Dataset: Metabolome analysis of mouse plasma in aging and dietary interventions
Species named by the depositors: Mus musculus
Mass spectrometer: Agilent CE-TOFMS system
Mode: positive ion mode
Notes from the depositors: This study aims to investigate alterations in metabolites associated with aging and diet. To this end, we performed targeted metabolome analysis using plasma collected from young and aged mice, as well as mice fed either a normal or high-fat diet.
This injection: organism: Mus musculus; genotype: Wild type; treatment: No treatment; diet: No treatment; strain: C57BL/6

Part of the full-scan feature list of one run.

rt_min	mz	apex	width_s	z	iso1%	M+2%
39.96	64.017	3.2e3	43	-	-	-
39.96	67.190	3.1e3	11	-	-	-
39.96	297.239	2.7e3	23	-	-	-
39.96	83.149	2.5e3	14	-	-	-
39.98	457.345	3.4e3	11	-	-	-
39.99	66.029	8.8e3	5	-	-	-
40.00	65.944	9.8e3	6	-	-	-
40.00	107.073	3.7e3	7	-	-	-
40.01	67.304	2.7e3	7	-	-	-
40.03	93.020	7.1e3	11	-	-	-
40.07	66.024	8.7e3	6	-	-	-
40.10	65.972	9.1e3	4	-	-	-
40.11	68.022	3.8e3	7	-	-	-
40.13	297.245	2.7e3	6	-	-	-
40.15	87.081	2.7e3	24	-	-	-
40.16	457.346	2.6e3	4	1	46	-
40.17	107.069	4.1e3	30	-	-	-
40.18	66.493	5.3e3	6	-	-	-
40.19	64.980	2.7e3	3	-	-	-
40.20	66.230	8.4e3	13	-	-	-
40.20	66.258	7.8e3	8	-	-	-
40.21	68.018	4.2e3	7	-	-	-
40.21	83.149	2.7e3	29	-	-	-
40.23	66.019	9.0e3	6	-	-	-
40.23	64.020	2.9e3	3	-	-	-
40.24	67.181	3.4e3	7	-	-	-
40.24	66.964	3.2e3	5	-	-	-
40.25	425.213	6.9e3	65	-	-	-
40.28	153.035	5.8e3	5	-	-	-
40.33	107.073	4.1e3	7	-	-	-
40.35	67.314	2.6e3	7	-	-	-
40.36	64.017	3.1e3	17	-	-	-
40.38	153.031	7.1e3	49	-	-	-
40.44	107.069	4.2e3	9	-	-	-
40.45	425.213	6.5e3	7	-	-	-
40.47	93.023	6.1e3	6	-	-	-
40.47	164.985	2.8e3	22	-	-	-
40.48	84.961	2.8e3	15	-	-	-
40.50	297.245	2.9e3	6	-	-	-
40.51	67.233	3.0e3	7	-	-	-
